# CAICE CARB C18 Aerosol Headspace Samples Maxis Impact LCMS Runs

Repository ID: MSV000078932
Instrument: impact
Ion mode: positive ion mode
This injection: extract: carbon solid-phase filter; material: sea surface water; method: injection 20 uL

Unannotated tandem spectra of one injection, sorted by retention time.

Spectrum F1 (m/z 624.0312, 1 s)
S, over 25%: [622.028]
M, 5 to 25%: [540.005]
W, up to 5%: [477.988]

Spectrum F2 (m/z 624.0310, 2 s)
S, over 25%: [622.028]
M, 5 to 25%: [540.005]
W, up to 5%: [477.989 558.015]

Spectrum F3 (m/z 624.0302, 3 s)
S, over 25%: [622.029]
M, 5 to 25%: [540.005]
W, up to 5%: [477.989]

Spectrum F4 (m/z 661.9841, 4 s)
S, over 25%: [622.028]
M, 5 to 25%: [477.988 443.849 295.888 393.978 386.937 598.725 415.811 602.775 479.854]

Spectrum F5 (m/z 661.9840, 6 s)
S, over 25%: [622.028]
M, 5 to 25%: [330.980 542.817 500.942 394.010 514.811 581.222 104.991 429.807 147.004]

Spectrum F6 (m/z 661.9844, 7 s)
S, over 25%: [622.026]
M, 5 to 25%: [557.987 487.148 293.005 432.925 536.755 573.934 371.963 325.243 407.886]

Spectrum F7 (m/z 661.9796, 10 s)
S, over 25%: [622.027]
M, 5 to 25%: [649.160 542.784 602.731 304.977 370.128 433.997 287.949 330.984 558.032]

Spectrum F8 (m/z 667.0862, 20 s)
S, over 25%: [622.025]
M, 5 to 25%: [623.030 540.003 624.033]
W, up to 5%: [475.994]

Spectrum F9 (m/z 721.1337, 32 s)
S, over 25%: [622.028 100.111]
M, 5 to 25%: [623.042 624.035 477.984]
W, up to 5%: [331.956]

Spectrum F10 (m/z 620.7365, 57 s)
S, over 25%: [540.005 477.989 558.015]
M, 5 to 25%: [475.991 393.970 455.987 413.975 415.972 541.007 351.961]

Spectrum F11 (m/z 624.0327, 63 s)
S, over 25%: [622.028]
M, 5 to 25%: [540.004]
W, up to 5%: [477.990]

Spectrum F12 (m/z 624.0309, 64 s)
S, over 25%: [622.029]
M, 5 to 25%: [540.005]
W, up to 5%: [477.988]

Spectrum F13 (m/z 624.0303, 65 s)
S, over 25%: [622.028]
M, 5 to 25%: [540.004]
W, up to 5%: [477.987 558.015]

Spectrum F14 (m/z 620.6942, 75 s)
S, over 25%: [540.005 477.988 558.015]
M, 5 to 25%: [393.971 475.992 415.973 455.985 413.975 541.007 331.955]

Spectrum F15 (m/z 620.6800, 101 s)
S, over 25%: [540.005 477.988 558.015 393.972]
M, 5 to 25%: [475.992 455.986 413.976 415.971 331.953 541.011]

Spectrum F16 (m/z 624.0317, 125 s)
S, over 25%: [622.029]
M, 5 to 25%: [540.005 477.990]
W, up to 5%: [558.016]

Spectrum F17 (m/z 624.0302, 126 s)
S, over 25%: [622.028]
M, 5 to 25%: [540.005]
W, up to 5%: [477.988]

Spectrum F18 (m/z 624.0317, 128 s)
S, over 25%: [622.029]
M, 5 to 25%: [540.004]
W, up to 5%: [477.990]

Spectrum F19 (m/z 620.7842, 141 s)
S, over 25%: [540.005 558.014 477.989]
M, 5 to 25%: [393.970 475.992 413.978 455.989 541.007 331.955 415.971]

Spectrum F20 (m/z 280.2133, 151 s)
S, over 25%: [251.131 236.102 263.131]
M, 5 to 25%: [234.107 235.103 211.098 248.104 252.132 248.125 222.088]

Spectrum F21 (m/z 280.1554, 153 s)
S, over 25%: [251.131 236.107 263.124 234.104]
M, 5 to 25%: [252.136 235.101 237.109 246.107 223.100 212.103]

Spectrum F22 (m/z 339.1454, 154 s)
S, over 25%: [249.114 238.122 339.147 223.099 266.117 107.059 321.133 251.131 311.151]
M, 5 to 25%: [218.093]

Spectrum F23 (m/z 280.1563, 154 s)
S, over 25%: [251.130 236.109 235.103 234.105 237.111]
M, 5 to 25%: [248.114 211.099 263.127 252.136 221.082]

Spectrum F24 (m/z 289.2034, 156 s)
S, over 25%: [243.150 260.177 289.205 215.155 244.153]
M, 5 to 25%: [255.149 132.068 145.108 201.140 133.077]

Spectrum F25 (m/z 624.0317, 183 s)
S, over 25%: [622.029]
M, 5 to 25%: [540.005]
W, up to 5%: [477.989 558.016]

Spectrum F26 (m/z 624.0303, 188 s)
S, over 25%: [622.029]
M, 5 to 25%: [540.005]

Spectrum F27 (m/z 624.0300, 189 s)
S, over 25%: [622.030]
M, 5 to 25%: [540.005]
W, up to 5%: [477.990]

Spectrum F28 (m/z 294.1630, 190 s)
S, over 25%: [235.086]
M, 5 to 25%: [207.093 236.090 208.093 160.091 249.115 145.079 254.030 259.123]
W, up to 5%: [171.134]

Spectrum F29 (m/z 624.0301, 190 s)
S, over 25%: [622.029]
M, 5 to 25%: [540.005]
W, up to 5%: [477.989 558.017]

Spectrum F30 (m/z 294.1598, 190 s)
S, over 25%: [235.088 207.094]
M, 5 to 25%: [265.102 205.046 208.099 206.088 206.108 214.939 236.100 99.045]

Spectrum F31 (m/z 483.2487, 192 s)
S, over 25%: [273.159 255.149 211.100 274.162]
M, 5 to 25%: [236.107 346.195 123.085 133.078 132.075 289.913]

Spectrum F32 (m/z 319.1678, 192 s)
S, over 25%: [191.120 173.104 319.164]
M, 5 to 25%: [158.084 160.100 250.156 291.162 111.044 123.083 184.091]

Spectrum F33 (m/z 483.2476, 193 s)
S, over 25%: [273.160 255.150 211.100]
M, 5 to 25%: [256.156 274.164 236.107 222.121 271.777 417.249 276.165]

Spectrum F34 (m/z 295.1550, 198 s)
S, over 25%: [211.098]
M, 5 to 25%: [236.108 235.092 212.102 293.176 122.094 221.105 203.144 213.115 133.078]

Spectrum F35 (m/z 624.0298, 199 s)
S, over 25%: [622.029]
M, 5 to 25%: [540.005]

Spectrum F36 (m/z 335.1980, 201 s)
S, over 25%: [243.150 335.197 244.150 317.140]
M, 5 to 25%: [237.083 305.131 276.107 261.164 134.101 110.068]

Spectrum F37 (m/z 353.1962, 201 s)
S, over 25%: [211.099]
M, 5 to 25%: [236.102 212.102 143.108 125.092 251.133]
W, up to 5%: [97.103 210.068 263.127]

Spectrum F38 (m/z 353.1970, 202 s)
S, over 25%: [211.098]
M, 5 to 25%: [212.104 107.085 236.099 143.109 213.101 235.101]
W, up to 5%: [220.104 209.114 201.013]

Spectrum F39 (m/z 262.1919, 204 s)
S, over 25%: [133.076 243.150 215.154]
M, 5 to 25%: [131.063 244.154 130.120 145.074 216.158 227.158 132.069]

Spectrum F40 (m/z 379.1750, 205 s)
S, over 25%: [236.107 379.175 211.101 237.109]
M, 5 to 25%: [169.083 234.090 138.921 79.876 319.147 265.085]

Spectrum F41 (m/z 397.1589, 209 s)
S, over 25%: [397.161 361.182 212.101]
M, 5 to 25%: [146.085 187.003 277.113 353.222 235.102 127.066 381.135]

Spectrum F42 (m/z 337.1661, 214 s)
S, over 25%: [236.109 337.167 235.097]
M, 5 to 25%: [221.082 237.105 322.156 321.168 236.048 203.115 323.157]

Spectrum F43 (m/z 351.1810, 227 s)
S, over 25%: [236.107 351.179 237.114]
M, 5 to 25%: [303.159 235.097 316.152 336.149 221.077 236.971 235.132]

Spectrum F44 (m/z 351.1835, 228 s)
S, over 25%: [236.108 351.180]
M, 5 to 25%: [336.151 247.107 198.080 111.087 203.141 210.110 220.086 331.119]

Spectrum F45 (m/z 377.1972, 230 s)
S, over 25%: [377.200 236.105 251.132 235.100 263.127]
M, 5 to 25%: [133.085 221.061 237.116 114.093 149.098]

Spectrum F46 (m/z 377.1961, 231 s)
S, over 25%: [377.196 236.108 263.125]
M, 5 to 25%: [250.126 235.100 251.125 234.099 248.106 211.094 360.194]

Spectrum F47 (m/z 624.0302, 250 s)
S, over 25%: [622.029]
M, 5 to 25%: [540.005]
W, up to 5%: [558.017 477.989]

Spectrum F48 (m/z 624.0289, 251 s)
S, over 25%: [622.029]
M, 5 to 25%: [540.005 477.989]
W, up to 5%: [558.015]

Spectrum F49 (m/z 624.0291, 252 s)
S, over 25%: [622.029]
M, 5 to 25%: [540.005 477.988]
W, up to 5%: [558.017]

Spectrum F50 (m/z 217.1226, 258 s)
S, over 25%: [132.068 145.074]
M, 5 to 25%: [161.106 133.066 119.059 160.098 131.061 119.078 132.954 122.064]

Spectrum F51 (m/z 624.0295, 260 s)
S, over 25%: [622.029]
M, 5 to 25%: [540.005 477.990]
W, up to 5%: [558.017]

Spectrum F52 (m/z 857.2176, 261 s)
S, over 25%: [219.176]
M, 5 to 25%: [622.026 220.178 623.035]

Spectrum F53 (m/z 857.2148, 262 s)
S, over 25%: [219.176 622.026]
M, 5 to 25%: [220.180]

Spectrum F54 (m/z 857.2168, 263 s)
S, over 25%: [219.175]
M, 5 to 25%: [220.179 622.029 623.022]

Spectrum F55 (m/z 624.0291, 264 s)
S, over 25%: [622.029]
M, 5 to 25%: [540.005]
W, up to 5%: [477.990 558.015]

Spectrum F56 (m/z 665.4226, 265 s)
S, over 25%: [622.028 623.033]
M, 5 to 25%: [540.002 290.937 463.866 129.098 133.085 293.207 175.032 331.937]

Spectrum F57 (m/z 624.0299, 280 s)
S, over 25%: [622.029]
M, 5 to 25%: [540.005]
W, up to 5%: [558.020 477.989]

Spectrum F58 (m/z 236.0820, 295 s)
S, over 25%: [236.083]
M, 5 to 25%: [92.045 97.934 182.122 121.099 200.148 104.004 208.077 234.079 200.968]

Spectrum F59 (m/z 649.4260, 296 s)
S, over 25%: [622.028]
M, 5 to 25%: [540.001 623.024 477.975 558.019 146.095]
W, up to 5%: [597.200 189.155 177.119 221.141]

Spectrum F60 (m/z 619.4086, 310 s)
S, over 25%: [540.005 477.988 558.016]
M, 5 to 25%: [475.996 455.986 331.954 393.968 351.963 415.975 541.008]

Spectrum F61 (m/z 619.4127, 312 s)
S, over 25%: [540.008 477.988 558.018 413.975]
M, 5 to 25%: [455.987 475.988 393.970 415.974 331.957 541.003]

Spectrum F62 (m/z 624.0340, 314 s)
S, over 25%: [622.029]
M, 5 to 25%: [540.006 477.988 558.016]

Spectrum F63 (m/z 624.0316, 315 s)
S, over 25%: [622.029]
M, 5 to 25%: [540.006 477.991]
W, up to 5%: [558.013]

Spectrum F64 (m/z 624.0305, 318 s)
S, over 25%: [622.029]
M, 5 to 25%: [540.004]

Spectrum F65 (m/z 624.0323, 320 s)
S, over 25%: [622.029]
M, 5 to 25%: [540.006 477.990]
W, up to 5%: [558.017]

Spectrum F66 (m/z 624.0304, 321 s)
S, over 25%: [622.028]
M, 5 to 25%: [540.006]
W, up to 5%: [477.989 558.016]

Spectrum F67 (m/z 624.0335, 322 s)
S, over 25%: [622.030]
M, 5 to 25%: [540.006 477.991]

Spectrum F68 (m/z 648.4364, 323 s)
S, over 25%: [622.029]
M, 5 to 25%: [312.940 609.155 104.994 338.981 102.078 540.013 266.918 323.200 501.095]

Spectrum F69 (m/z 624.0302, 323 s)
S, over 25%: [622.029]
M, 5 to 25%: [540.005]
W, up to 5%: [477.989 558.015]

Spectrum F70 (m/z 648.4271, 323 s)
S, over 25%: [622.022]
M, 5 to 25%: [209.039 621.814 402.028 253.894 103.075 475.996 147.125 415.939 516.858]

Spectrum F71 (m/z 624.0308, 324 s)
S, over 25%: [622.029]
M, 5 to 25%: [540.006 558.019]
W, up to 5%: [477.988]

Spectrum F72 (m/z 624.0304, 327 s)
S, over 25%: [622.029]
M, 5 to 25%: [540.007 477.990]

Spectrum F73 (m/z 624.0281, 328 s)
S, over 25%: [622.029]
M, 5 to 25%: [540.007 477.988 558.013]

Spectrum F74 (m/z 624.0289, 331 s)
S, over 25%: [622.029]
M, 5 to 25%: [540.005 477.988]
W, up to 5%: [558.014]

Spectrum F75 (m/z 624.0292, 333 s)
S, over 25%: [622.030]
M, 5 to 25%: [540.004 477.989]

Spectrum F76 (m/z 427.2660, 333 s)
S, over 25%: [427.268]
M, 5 to 25%: [262.990 243.099 275.042 128.056 248.038 317.923 425.236 329.117 375.208]

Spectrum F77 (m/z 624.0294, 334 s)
S, over 25%: [622.029]
M, 5 to 25%: [540.006 477.988]
W, up to 5%: [475.995]

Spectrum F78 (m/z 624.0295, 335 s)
S, over 25%: [622.030]
M, 5 to 25%: [540.004 477.988]

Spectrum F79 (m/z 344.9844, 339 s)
S, over 25%: [240.235]
M, 5 to 25%: [241.242 215.182 104.992 264.119 187.883 109.096 96.083 109.115 190.920]

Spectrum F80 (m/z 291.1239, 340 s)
S, over 25%: [171.138]
M, 5 to 25%: [105.034 178.972 173.101 173.059 185.097 231.152 207.117 109.063 230.152]

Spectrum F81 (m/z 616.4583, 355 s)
S, over 25%: [539.996 233.177 375.212 222.975 354.936 175.132 231.872 234.194 358.079 466.233]

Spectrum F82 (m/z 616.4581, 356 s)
S, over 25%: [117.091 175.135 558.019 194.944 478.009 512.933 266.918 286.931 144.102 566.301]

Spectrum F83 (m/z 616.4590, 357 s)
S, over 25%: [539.997 175.131 431.164 558.000 351.961 117.090 115.075 549.981 455.994 245.193]

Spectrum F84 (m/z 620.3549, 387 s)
S, over 25%: [540.007 477.988 558.017 475.995]
M, 5 to 25%: [455.990 415.973 393.971 413.974 331.953 248.980]

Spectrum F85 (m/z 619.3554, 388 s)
S, over 25%: [540.006 477.989 558.015 393.972 475.991 455.989]
M, 5 to 25%: [413.978 415.973 541.009 331.956]

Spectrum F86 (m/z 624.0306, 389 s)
S, over 25%: [622.028]
M, 5 to 25%: [540.005 477.988]
W, up to 5%: [393.971]

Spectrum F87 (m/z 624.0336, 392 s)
S, over 25%: [622.029]
M, 5 to 25%: [540.007 477.991]

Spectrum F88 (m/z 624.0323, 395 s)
S, over 25%: [622.029]
M, 5 to 25%: [540.005]
W, up to 5%: [477.989]

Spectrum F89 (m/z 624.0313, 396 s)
S, over 25%: [622.028]
M, 5 to 25%: [540.005 477.989]
W, up to 5%: [393.969 558.013]

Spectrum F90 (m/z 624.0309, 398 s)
S, over 25%: [622.029]
M, 5 to 25%: [540.005 477.990 558.017 475.996 393.971]
W, up to 5%: [455.985 413.979]

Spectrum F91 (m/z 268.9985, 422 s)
S, over 25%: [98.983]
M, 5 to 25%: [98.901 109.102 50.979 155.039 71.950 116.990 213.107 118.940 104.990]

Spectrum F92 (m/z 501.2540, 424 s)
S, over 25%: [501.259]
M, 5 to 25%: [201.089 268.997 184.977 311.246 431.834 227.880 247.947 224.069 108.054]

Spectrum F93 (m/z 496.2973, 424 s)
S, over 25%: [201.088 159.078]
M, 5 to 25%: [219.175 141.065 163.118 262.982 367.147 368.149 219.100 150.007]

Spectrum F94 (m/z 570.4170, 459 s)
S, over 25%: [227.200 186.995 104.992]
M, 5 to 25%: [184.888 269.003 96.952 189.051 228.213 339.200 406.958]

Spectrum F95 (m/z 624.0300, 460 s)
S, over 25%: [622.029]
M, 5 to 25%: [540.007 477.992 475.992 558.014]
W, up to 5%: [393.971]

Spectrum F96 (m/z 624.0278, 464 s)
S, over 25%: [622.030]
M, 5 to 25%: [540.006 558.016]
W, up to 5%: [393.969]

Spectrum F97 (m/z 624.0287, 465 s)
S, over 25%: [622.029]
M, 5 to 25%: [540.006 477.990]

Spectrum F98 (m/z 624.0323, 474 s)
S, over 25%: [622.029]
M, 5 to 25%: [540.006 558.016 477.991]
W, up to 5%: [475.991 413.975]

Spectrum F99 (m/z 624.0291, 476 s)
S, over 25%: [622.028]
M, 5 to 25%: [540.007 558.015 477.990]

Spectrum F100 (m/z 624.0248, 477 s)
S, over 25%: [622.030]
M, 5 to 25%: [540.006 558.016 477.989]
W, up to 5%: [475.996 455.987 624.031]
